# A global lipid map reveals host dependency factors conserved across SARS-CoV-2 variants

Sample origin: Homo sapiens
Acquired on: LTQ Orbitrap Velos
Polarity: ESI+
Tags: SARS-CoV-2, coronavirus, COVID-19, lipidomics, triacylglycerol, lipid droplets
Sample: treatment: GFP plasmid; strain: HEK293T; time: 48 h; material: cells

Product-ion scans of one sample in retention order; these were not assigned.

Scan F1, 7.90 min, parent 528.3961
90.0362 3
104.1076 38
119.8504 3
141.1440 2
172.8775 3
183.8742 3
184.0744 100
335.2115 3
347.1796 3
403.7648 3
415.4594 3
470.0078 3
487.0054 3
511.3911 24

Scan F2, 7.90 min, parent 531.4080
104.1076 44
105.1109 11
184.0746 100
185.0782 28
186.0789 8
512.3951 8
513.3979 3
531.4090 8

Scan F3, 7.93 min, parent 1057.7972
104.1076 58
184.0745 81
258.1118 3
511.3919 15
529.4026 100
530.4063 4

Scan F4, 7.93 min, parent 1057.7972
511.4509 11
528.5405 4
529.7027 100
543.4279 4
632.5208 16

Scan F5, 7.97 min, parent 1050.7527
104.1075 72
184.0743 100
258.1114 5
504.3469 9
511.3919 10
522.3579 59
529.4020 59

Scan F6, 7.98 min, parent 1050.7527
504.4003 17
511.4158 15
522.3625 92
523.4104 3
528.4889 5
529.4231 100
530.3079 3
536.5073 6
543.4332 6
625.4719 24
632.4547 24

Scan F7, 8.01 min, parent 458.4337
102.1192 96
315.1571 2
357.2462 13
440.3542 5
441.2923 100

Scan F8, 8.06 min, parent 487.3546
426.3049 14
468.6909 13
469.4890 100
470.1076 33

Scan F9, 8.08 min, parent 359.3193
102.0616 3
115.0694 100
116.0664 54
117.0628 12
130.0761 22
131.0613 16
132.0645 7
147.0934 23
148.0872 15
149.0907 7
268.2961 23
269.2826 55
270.3263 56
283.2956 3
297.3275 60
298.3426 55
326.2941 2
327.3791 3

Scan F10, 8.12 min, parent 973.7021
346.2788 13
469.3469 16
486.6721 11
487.3203 100
488.3212 3
912.6274 7

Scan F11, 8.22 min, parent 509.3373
447.3188 4
448.3116 98
465.3560 6
466.3173 100
491.3439 16

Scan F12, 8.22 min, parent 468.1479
105.0705 16
347.3382 1
364.0845 20
390.1029 1
468.1478 100

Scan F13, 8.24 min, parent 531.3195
167.9872 4
184.0367 9
185.1166 3
469.3659 4
470.2788 100
471.2634 4
512.4288 38
513.3944 15

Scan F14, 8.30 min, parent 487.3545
155.0116 4
216.0644 3
272.2979 4
315.3401 7
346.3351 100

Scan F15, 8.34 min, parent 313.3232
268.2652 54
313.3236 100

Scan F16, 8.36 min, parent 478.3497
118.0331 5
183.1959 9
197.1254 7
200.2332 31
236.1958 4
238.2680 4
271.3016 3
293.3665 4
311.2260 12
324.9562 3
327.3436 9
332.3972 17
344.3537 5
346.2788 8
357.4125 12
367.2652 6
373.8571 14
379.2240 5
380.1862 3
388.0344 5
391.0643 14
393.0144 16
396.3997 88
397.4104 20
411.0110 7
412.3257 13
419.3546 30
420.2124 5
442.4200 11
443.4039 5
445.3715 4
447.4129 3
450.3166 3
460.4515 100
461.4034 41
462.0234 9

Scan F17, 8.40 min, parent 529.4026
104.1077 54
184.0747 100
258.1111 3
346.3358 4
511.3918 8
529.4055 26

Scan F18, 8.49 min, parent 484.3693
104.0414 100
105.1204 52
106.1463 10
154.1885 3
184.1310 3
227.1758 2
228.1376 2
247.3041 3
266.2657 3
321.2029 5
326.3337 10
327.2731 4
332.2184 3
362.3966 2
372.2903 3
383.3812 3
397.3517 2
399.1544 7
401.1351 4
402.3489 2
403.1460 9
417.4397 3
422.6777 2
423.2779 8
424.1395 3
426.3378 6
438.3747 4
439.3700 4
466.2274 38
467.4115 40

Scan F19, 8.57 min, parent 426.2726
105.0705 100
106.0738 71
107.0772 13
224.1164 2
226.1328 3
227.1362 3
252.1483 3
253.1514 3
302.1617 3
303.1682 5
330.1947 5
331.1983 7

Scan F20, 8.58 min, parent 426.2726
105.0739 12
225.1688 14
226.1407 29
227.1453 18
301.1887 15
302.2036 77
303.1943 100
330.2785 7
331.2481 9

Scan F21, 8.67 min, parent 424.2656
105.0782 11
225.1397 35
301.1676 100
329.2066 8

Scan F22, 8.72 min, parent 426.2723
105.0705 100
106.0739 63
107.0771 10
226.1326 3
227.1357 2
252.1473 3
303.1666 4
330.1972 4
331.1997 8

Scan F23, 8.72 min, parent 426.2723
105.0379 10
106.1134 10
225.1432 17
226.1205 35
227.1331 17
301.1735 15
302.1840 82
303.1759 100
330.2155 5
331.1901 10
408.4174 3

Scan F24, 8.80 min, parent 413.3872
99.0516 87
104.0215 84
104.0268 88
153.8775 98
177.1903 88
272.1597 80
282.0251 91
309.9901 91
383.0992 100

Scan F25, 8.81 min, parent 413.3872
87.1144 5
102.0231 3
169.2038 3
191.1784 4
201.2404 3
255.2259 17
257.1884 3
259.2720 5
261.2552 4
267.3064 10
269.3393 15
273.0596 15
279.2420 3
293.2186 28
297.1118 4
301.1592 24
313.0272 5
327.2706 7
328.2654 3
331.0533 9
335.6842 4
337.3069 11
345.1091 7
347.2225 9
349.4242 4
353.2768 15
360.3459 4
367.3152 5
371.0201 18
371.6506 3
377.2331 12
377.8845 3
395.3854 100
397.2631 5
399.0463 5
404.2307 3

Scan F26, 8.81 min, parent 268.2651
82.0987 4
112.0031 13
116.0638 2
129.0722 3
131.0790 12
132.1562 9
136.0394 7
137.1647 6
142.1750 17
143.1856 19
150.9847 5
163.1782 9
169.0752 61
177.1328 9
178.1941 11
183.0874 11
198.2042 11
201.2068 15
208.1852 21
212.1309 17
214.0883 6
221.2377 19
232.0157 6
240.1667 7
250.1575 39
251.2512 100
261.0360 2

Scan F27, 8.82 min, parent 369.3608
87.9146 10
95.0995 9
111.0736 13
139.1052 8
159.1785 11
163.1527 16
167.9393 9
181.0934 22
204.1421 7
209.1442 14
215.2753 18
218.1005 8
235.1940 26
237.1615 22
249.2398 9
250.9381 9
258.0956 15
265.2881 7
267.1479 9
271.0648 23
281.1679 12
284.2018 12
295.2480 12
298.9695 8
301.3269 96
308.3824 100
309.2682 77
310.3357 20
313.3519 13
321.3709 10
323.2366 9
327.1816 58
333.3682 18
341.3817 26
351.3469 59
352.3834 61

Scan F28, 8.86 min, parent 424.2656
105.0529 12
225.0622 35
301.0980 100
329.1275 9
407.2916 3

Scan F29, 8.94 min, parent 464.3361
98.9838 3
133.1019 3
137.1004 3
147.8976 3
154.1931 3
155.0108 6
156.1384 7
157.8392 3
171.1389 11
172.8358 4
196.2205 3
278.9487 5
292.3017 100
310.3120 42
324.0115 6
362.0480 3
384.2396 4
387.1357 5
390.2776 12
446.3048 24
460.6702 4

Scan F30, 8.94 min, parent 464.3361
171.0909 3
297.2020 2
310.3205 23
377.1760 100
377.7805 2
421.3069 2
432.2325 3
446.2888 80
447.1568 5
